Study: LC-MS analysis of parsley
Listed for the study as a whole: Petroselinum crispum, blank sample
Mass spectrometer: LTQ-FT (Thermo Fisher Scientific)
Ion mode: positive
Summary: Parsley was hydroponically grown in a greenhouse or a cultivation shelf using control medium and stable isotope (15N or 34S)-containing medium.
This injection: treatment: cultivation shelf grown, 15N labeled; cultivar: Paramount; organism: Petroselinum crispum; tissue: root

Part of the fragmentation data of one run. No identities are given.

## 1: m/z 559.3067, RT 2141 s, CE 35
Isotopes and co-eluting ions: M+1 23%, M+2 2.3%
# Peak m/z	INTENSITY
235.086	0.307
307.212	1.000
540.486	0.055
541.362	0.371

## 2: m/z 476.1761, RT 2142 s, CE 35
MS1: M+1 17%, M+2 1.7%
# Peak m/z	INTENSITY
146.974	0.401
165.043	0.625
188.988	0.324
207.099	0.169
243.078	0.088
261.171	0.161
279.159	1.000
294.077	0.064
294.907	0.119
296.862	0.178
308.999	0.400
312.051	0.126
326.775	0.557
344.233	0.117
458.382	0.068

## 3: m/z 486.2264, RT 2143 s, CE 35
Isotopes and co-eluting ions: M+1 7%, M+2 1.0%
# Peak m/z	INTENSITY
147.935	0.066
242.908	0.099
273.043	0.080
304.301	0.049
306.217	0.068
310.173	0.148
320.789	0.260
321.785	0.492
323.147	0.041
324.331	0.110
338.773	0.203
340.014	0.194
347.983	0.043
357.241	0.056
392.415	0.073
404.816	0.082
420.686	0.065
423.429	0.041
442.543	0.046
449.708	0.133
451.402	0.049
456.961	0.045
458.018	0.045
461.283	0.045
467.379	1.000
468.320	0.664
476.182	0.131

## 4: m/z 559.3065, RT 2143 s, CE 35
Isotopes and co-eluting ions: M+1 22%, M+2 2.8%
# Peak m/z	INTENSITY
235.058	0.307
307.147	1.000
540.617	0.060
541.392	0.300

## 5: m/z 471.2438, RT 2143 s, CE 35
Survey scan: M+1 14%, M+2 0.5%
# Peak m/z	INTENSITY
161.209	0.144
291.322	0.095
295.155	0.095
309.108	0.327
321.299	0.094
340.966	0.104
379.185	0.126
385.129	0.183
411.057	0.247
425.124	0.215
427.278	1.000
433.236	0.088
435.346	0.315
436.897	0.163
453.422	0.259
468.375	0.114

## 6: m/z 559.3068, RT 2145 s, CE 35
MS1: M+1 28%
# Peak m/z	INTENSITY
235.156	0.305
306.177	0.069
307.239	1.000
540.550	0.058
541.419	0.356

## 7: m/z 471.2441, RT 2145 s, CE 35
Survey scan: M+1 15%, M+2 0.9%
# Peak m/z	INTENSITY
146.981	0.083
281.337	0.083
291.300	0.178
346.788	0.114
349.166	0.375
408.860	0.100
411.095	0.067
421.271	0.209
422.056	0.121
425.489	0.091
427.225	0.670
439.153	0.106
453.328	1.000

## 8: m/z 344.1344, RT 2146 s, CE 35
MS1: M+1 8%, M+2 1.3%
# Peak m/z	INTENSITY
146.913	0.621
164.951	1.000
179.925	0.108
181.988	0.102
308.896	0.176
327.320	0.043

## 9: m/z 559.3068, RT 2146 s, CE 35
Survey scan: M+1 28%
# Peak m/z	INTENSITY
235.098	0.283
307.206	1.000
308.222	0.189
541.431	0.354
542.480	0.095

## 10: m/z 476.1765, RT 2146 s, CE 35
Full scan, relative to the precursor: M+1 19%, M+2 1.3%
# Peak m/z	INTENSITY
147.024	0.250
164.986	0.574
166.028	0.143
188.862	0.226
207.221	0.168
208.201	0.162
224.959	0.055
243.186	0.131
244.099	0.286
261.211	0.110
273.310	0.046
279.146	1.000
280.153	0.748
295.025	0.277
296.852	0.161
307.316	0.055
308.873	0.291
309.912	0.281
313.100	0.134
314.320	0.055
327.368	0.313
328.032	0.225
329.180	0.055
333.016	0.055
345.212	0.158
347.199	0.264
360.388	0.081
361.042	0.064
393.429	0.064
396.148	0.059
418.491	0.050
425.180	0.060
429.946	0.116
443.438	0.065
458.248	0.078
459.330	0.523

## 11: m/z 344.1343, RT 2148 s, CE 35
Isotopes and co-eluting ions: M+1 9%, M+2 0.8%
# Peak m/z	INTENSITY
146.952	0.625
165.011	1.000
180.057	0.118
181.965	0.094
309.072	0.146

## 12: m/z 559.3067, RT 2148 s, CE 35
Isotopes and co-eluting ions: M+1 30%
# Peak m/z	INTENSITY
177.058	0.053
235.144	0.278
307.172	1.000
308.300	0.182
541.394	0.326
542.469	0.133

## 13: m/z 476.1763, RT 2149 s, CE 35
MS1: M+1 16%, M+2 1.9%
# Peak m/z	INTENSITY
146.915	0.133
148.102	0.074
150.076	0.048
165.010	0.442
166.040	0.185
177.091	0.065
184.134	0.048
188.928	0.100
198.949	0.044
203.136	0.099
207.043	0.172
215.137	0.057
230.228	0.061
243.008	0.114
259.011	0.150
261.123	0.311
279.146	1.000
280.258	0.318
297.198	0.133
298.064	0.115
309.260	0.161
310.134	0.146
312.054	0.040
315.220	0.234
327.211	0.289
345.238	0.225
347.069	0.112
359.159	0.048
361.106	0.083
386.931	0.049
403.924	0.057
407.478	0.048
431.528	0.048
459.380	0.393

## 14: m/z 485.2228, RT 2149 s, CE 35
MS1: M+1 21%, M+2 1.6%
# Peak m/z	INTENSITY
153.005	0.053
171.022	0.123
307.334	0.046
325.125	0.127
339.099	0.266
357.155	0.107
443.285	0.054
451.311	0.125
457.545	0.043
468.382	0.136
469.202	1.000

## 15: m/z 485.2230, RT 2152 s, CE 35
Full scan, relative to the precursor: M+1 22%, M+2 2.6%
# Peak m/z	INTENSITY
171.097	0.121
325.212	0.104
339.245	0.136
441.217	0.060
451.360	0.115
469.258	1.000

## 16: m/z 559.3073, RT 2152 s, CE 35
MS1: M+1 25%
# Peak m/z	INTENSITY
235.127	0.295
307.183	1.000
308.331	0.171
541.389	0.450
542.467	0.118

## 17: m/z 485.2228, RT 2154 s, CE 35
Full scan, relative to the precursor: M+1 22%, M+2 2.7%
# Peak m/z	INTENSITY
152.849	0.089
171.026	0.071
280.971	0.050
321.371	0.048
323.157	0.054
325.239	0.236
339.141	0.157
340.908	0.080
396.762	0.040
407.399	0.058
433.462	0.060
441.017	0.054
443.229	0.071
451.279	0.115
469.232	1.000
477.857	0.055

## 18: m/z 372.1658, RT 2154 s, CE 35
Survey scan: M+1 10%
# Peak m/z	INTENSITY
259.013	0.090
270.073	0.054
282.079	0.047
309.357	0.116
312.056	0.051
317.710	0.043
326.054	0.067
327.263	1.000
331.688	0.047
336.212	0.076
350.341	0.051
352.121	0.061
354.092	0.136
354.883	0.050
362.990	0.214

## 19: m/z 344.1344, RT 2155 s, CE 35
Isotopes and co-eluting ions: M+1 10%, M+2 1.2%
# Peak m/z	INTENSITY
146.957	0.646
148.027	0.096
164.973	1.000
165.958	0.135
179.997	0.113
180.978	0.048
181.907	0.071
308.958	0.208
310.049	0.045
327.332	0.048

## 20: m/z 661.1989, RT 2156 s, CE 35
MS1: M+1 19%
# Peak m/z	INTENSITY
197.027	0.064
204.209	0.069
237.060	1.000
243.273	0.055
248.821	0.059
260.909	0.063
268.287	0.063
285.108	0.045
317.333	0.050
345.197	0.115
406.930	0.068
417.258	0.050
430.920	0.045
437.328	0.045
449.301	0.078
466.777	0.077
476.714	0.063
484.898	0.113
497.240	0.073
497.933	0.069
504.343	0.045
527.698	0.078
529.416	0.387
543.441	0.045
613.686	0.040
617.695	0.059
618.712	0.171
625.311	0.045
631.374	0.058
642.349	0.207
643.393	0.315
652.893	0.087

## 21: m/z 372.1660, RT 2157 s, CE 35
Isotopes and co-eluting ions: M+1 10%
# Peak m/z	INTENSITY
133.004	0.108
179.843	0.041
201.045	0.049
208.970	0.041
215.772	0.050
294.032	0.045
309.251	0.075
313.288	0.129
315.004	0.041
327.286	1.000
338.223	0.046
353.152	0.184
354.180	0.436
362.732	0.077
363.374	0.110

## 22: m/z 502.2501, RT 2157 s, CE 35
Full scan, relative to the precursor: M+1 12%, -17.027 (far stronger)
# Peak m/z	INTENSITY
175.995	0.130
189.042	0.077
269.289	0.089
285.310	0.172
317.038	0.326
364.947	0.101
367.159	0.125
410.391	0.163
411.200	0.101
413.189	0.172
421.395	0.136
439.364	0.240
441.461	0.113
449.321	0.125
453.120	0.148
456.087	0.431
458.090	0.090
466.419	0.089
483.377	0.789
484.305	1.000
485.153	0.125

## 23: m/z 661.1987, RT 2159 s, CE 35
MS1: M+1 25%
# Peak m/z	INTENSITY
237.111	1.000
279.061	0.157
327.173	0.062
345.217	0.064
356.440	0.054
395.278	0.149
405.254	0.049
449.161	0.088
467.307	0.054
497.019	0.054
499.180	0.079
615.847	0.083
624.294	0.066
643.371	0.234

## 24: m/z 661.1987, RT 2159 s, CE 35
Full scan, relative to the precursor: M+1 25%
# Peak m/z	INTENSITY
213.156	0.051
237.078	1.000
238.192	0.170
243.259	0.065
272.960	0.051
333.365	0.060
345.356	0.061
390.149	0.065
392.148	0.041
413.022	0.061
436.457	0.046
448.942	0.065
454.212	0.051
478.354	0.051
485.833	0.051
486.576	0.073
493.230	0.076
500.231	0.119
504.121	0.051
513.188	0.061
528.138	0.087
530.075	0.056
531.526	0.111
538.613	0.139
546.329	0.083
572.350	0.086
583.031	0.051
596.168	0.120
623.486	0.066
637.009	0.247
643.356	0.268
644.253	0.393
652.442	0.136

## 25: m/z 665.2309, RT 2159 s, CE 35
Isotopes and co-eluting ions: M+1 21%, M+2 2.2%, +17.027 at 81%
# Peak m/z	INTENSITY
188.991	0.091
207.014	0.083
305.077	0.075
339.169	0.261
366.968	0.100
369.221	0.073
377.242	0.060
429.099	0.084
437.912	0.131
445.116	0.068
455.435	0.123
457.465	0.083
467.149	0.300
469.392	0.094
473.310	0.108
491.423	0.091
495.719	0.132
502.059	0.061
503.370	0.263
517.304	0.132
529.459	0.091
530.274	0.083
535.018	0.392
536.790	0.067
544.867	0.138
548.327	1.000
562.017	0.259
574.517	0.068
583.613	0.326
584.586	0.107
607.825	0.154
621.621	0.131
630.078	0.083
640.959	0.330
646.116	0.180
647.298	0.568

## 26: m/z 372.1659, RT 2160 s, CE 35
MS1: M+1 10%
# Peak m/z	INTENSITY
131.056	0.056
176.887	0.052
311.248	0.041
320.996	0.056
323.903	0.074
327.296	1.000
328.198	0.108
335.061	0.041
336.208	0.142
337.226	0.049
340.726	0.045
342.108	0.093
352.429	0.158
362.697	0.067
366.248	0.049

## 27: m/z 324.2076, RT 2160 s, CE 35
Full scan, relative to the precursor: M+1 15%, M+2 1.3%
# Peak m/z	INTENSITY
268.214	1.000

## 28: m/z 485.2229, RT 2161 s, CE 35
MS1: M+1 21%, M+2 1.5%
# Peak m/z	INTENSITY
146.977	0.375
162.864	0.114
303.098	0.048
305.054	0.351
308.288	0.096
309.236	0.077
320.144	0.042
320.974	0.872
323.242	0.054
339.026	1.000
355.217	0.407
449.464	0.233
452.198	0.048
466.512	0.085
467.427	0.963
479.917	0.048

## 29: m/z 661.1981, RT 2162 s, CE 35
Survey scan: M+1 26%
# Peak m/z	INTENSITY
204.764	0.052
218.863	0.047
237.038	1.000
249.077	0.084
273.259	0.059
285.121	0.063
315.014	0.050
345.255	0.051
431.277	0.063
449.189	0.053
455.162	0.052
467.160	0.131
485.057	0.230
574.882	0.041
587.249	0.068
642.517	0.101
643.430	0.230
650.856	0.188
651.625	0.042

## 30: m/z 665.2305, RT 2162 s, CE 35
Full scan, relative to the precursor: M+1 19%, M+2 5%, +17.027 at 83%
# Peak m/z	INTENSITY
207.112	0.277
238.850	0.182
316.028	0.143
347.180	0.201
366.298	0.219
369.137	0.219
381.332	0.183
385.357	0.200
397.110	0.321
432.070	0.299
449.376	0.314
467.085	0.182
484.968	0.200
488.920	0.200
490.178	0.201
502.896	0.517
503.598	0.258
518.470	0.320
519.285	0.257
520.363	0.500
525.142	0.242
529.226	0.299
530.126	0.607
535.555	0.201
545.346	0.261
547.208	0.162
548.308	0.278
556.952	0.261
578.021	0.776
591.203	0.200
593.593	0.144
598.882	0.219
619.280	0.182
621.578	0.354
646.599	0.315
647.406	1.000

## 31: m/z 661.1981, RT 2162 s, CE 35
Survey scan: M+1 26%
# Peak m/z	INTENSITY
204.981	0.071
237.125	1.000
238.102	0.574
242.947	0.071
272.824	0.064
280.181	0.058
303.171	0.105
345.074	0.159
346.298	0.077
396.129	0.138
413.444	0.071
431.743	0.155
432.674	0.071
434.439	0.058
450.144	0.099
483.395	0.079
484.175	0.112
485.229	0.226
486.074	0.230
498.309	0.091
501.207	0.091
529.325	0.245
545.412	0.064
546.209	0.248
546.947	0.064
579.812	0.098
595.219	0.145
595.879	0.113
596.763	0.064
607.497	0.153
625.926	0.091
636.323	0.108
638.047	0.119
643.174	0.182
644.417	0.084
646.691	0.315

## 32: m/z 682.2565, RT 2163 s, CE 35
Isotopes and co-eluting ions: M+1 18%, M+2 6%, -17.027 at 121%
# Peak m/z	INTENSITY
271.274	0.077
306.098	0.078
325.277	0.203
327.270	0.151
340.663	0.691
341.378	0.116
351.216	0.061
464.079	0.126
486.704	0.309
499.006	0.142
502.727	0.178
518.793	0.243
519.476	0.150
575.532	0.101
594.350	0.069
602.017	0.110
607.673	0.085
610.494	0.070
653.512	0.069
663.626	0.360
664.738	1.000
672.848	0.260

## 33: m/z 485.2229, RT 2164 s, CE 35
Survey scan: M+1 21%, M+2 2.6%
# Peak m/z	INTENSITY
147.027	0.520
163.063	0.137
257.084	0.046
259.049	0.047
289.097	0.070
298.098	0.067
303.087	0.079
320.775	0.670
323.091	0.131
338.743	1.000
355.187	0.508
365.348	0.092
404.203	0.049
413.149	0.049
423.313	0.128
439.367	0.086
441.721	0.041
467.393	0.938

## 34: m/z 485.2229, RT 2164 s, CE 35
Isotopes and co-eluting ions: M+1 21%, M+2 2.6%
# Peak m/z	INTENSITY
147.116	0.100
147.982	0.245
159.113	0.078
162.916	0.258
261.301	0.055
265.295	0.063
303.244	0.070
305.239	0.178
305.984	0.230
310.194	0.085
313.103	0.094
320.871	0.815
321.948	0.502
324.379	0.085
330.324	0.080
333.039	0.078
340.199	0.408
349.075	0.095
355.183	0.264
356.142	0.483
357.110	0.100
364.048	0.070
370.132	0.063
396.477	0.070
423.129	0.067
442.260	0.122
449.344	0.382
459.184	0.145
467.533	1.000
468.460	0.452
469.323	0.168

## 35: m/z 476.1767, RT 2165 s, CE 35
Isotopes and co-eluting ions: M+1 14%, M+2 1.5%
# Peak m/z	INTENSITY
146.974	0.349
149.837	0.129
158.829	0.040
165.112	0.497
174.847	0.045
186.919	0.045
188.994	0.316
207.129	0.191
236.077	0.060
243.292	0.118
258.711	0.123
263.081	0.081
277.079	0.040
279.015	1.000
297.099	0.095
308.120	0.055
308.904	0.151
325.745	0.081
326.827	0.410
360.984	0.055
423.778	0.080
429.155	0.041
431.243	0.042
458.684	0.064
467.750	0.064

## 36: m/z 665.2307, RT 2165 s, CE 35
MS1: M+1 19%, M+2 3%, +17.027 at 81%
# Peak m/z	INTENSITY
211.069	0.265
224.879	0.199
273.274	0.162
293.142	0.180
317.069	0.231
339.218	0.388
365.083	0.129
369.284	0.248
377.128	0.080
389.199	0.231
400.370	0.231
401.278	0.128
403.432	0.399
410.287	0.214
447.046	0.410
451.729	0.184
485.345	0.180
503.137	1.000
508.821	0.162
530.216	0.145
532.406	0.214
533.657	0.231
535.290	0.300
548.414	0.323
562.318	0.374
599.887	0.528
608.316	0.268
621.153	0.242
646.025	0.111
647.289	0.110

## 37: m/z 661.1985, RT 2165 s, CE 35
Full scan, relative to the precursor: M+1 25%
# Peak m/z	INTENSITY
187.880	0.095
205.086	0.155
212.129	0.087
215.189	0.103
237.089	1.000
237.955	0.120
249.004	0.087
272.952	0.261
274.312	0.104
275.225	0.114
306.268	0.106
327.190	0.095
330.299	0.087
346.293	0.214
367.440	0.122
389.421	0.104
431.415	0.149
448.888	0.318
481.105	0.104
484.436	0.216
485.412	0.079
499.318	0.103
528.273	0.265
529.413	0.367
538.441	0.153
540.721	0.120
542.218	0.103
546.709	0.113
547.325	0.089
568.954	0.095
597.975	0.307
617.017	0.170
629.684	0.104
630.405	0.112
643.370	0.401
644.175	0.206

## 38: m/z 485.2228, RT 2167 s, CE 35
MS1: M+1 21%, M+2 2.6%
# Peak m/z	INTENSITY
145.003	0.079
146.988	0.283
162.903	0.161
197.035	0.074
277.158	0.045
288.164	0.062
305.143	0.260
320.392	0.325
321.007	0.747
323.326	0.071
338.903	0.866
355.233	0.541
363.236	0.052
385.370	0.045
449.048	0.122
467.287	1.000
476.438	0.062

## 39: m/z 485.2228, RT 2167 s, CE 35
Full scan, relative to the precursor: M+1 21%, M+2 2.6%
# Peak m/z	INTENSITY
146.861	0.581
148.002	0.255
164.952	0.181
281.169	0.086
302.772	0.084
305.033	0.174
306.166	0.270
308.867	0.176
310.133	0.216
321.383	0.707
322.190	0.735
335.301	0.127
337.223	0.076
338.788	1.000
340.060	0.955
355.258	0.092
356.311	0.529
392.808	0.134
395.385	0.125
396.369	0.092
402.218	0.173
404.916	0.150
412.164	0.076
420.236	0.188
421.518	0.125
422.478	0.111
424.225	0.076
427.026	0.108
432.009	0.166
432.948	0.204
444.736	0.076
450.107	0.076
467.369	0.997
468.420	0.599
476.821	0.247
477.779	0.182

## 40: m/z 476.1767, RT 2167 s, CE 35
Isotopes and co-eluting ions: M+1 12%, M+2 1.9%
# Peak m/z	INTENSITY
149.003	0.082
165.073	0.092
203.215	0.110
212.865	0.207
236.301	0.110
243.130	0.326
263.294	0.149
279.097	1.000
294.830	0.321
296.780	0.101
313.343	0.101
326.845	0.308
327.846	0.221
362.300	0.110
403.305	0.104
405.178	0.082
429.212	0.072
429.969	0.100
457.263	0.111
458.228	0.160
466.872	0.091
467.728	0.131
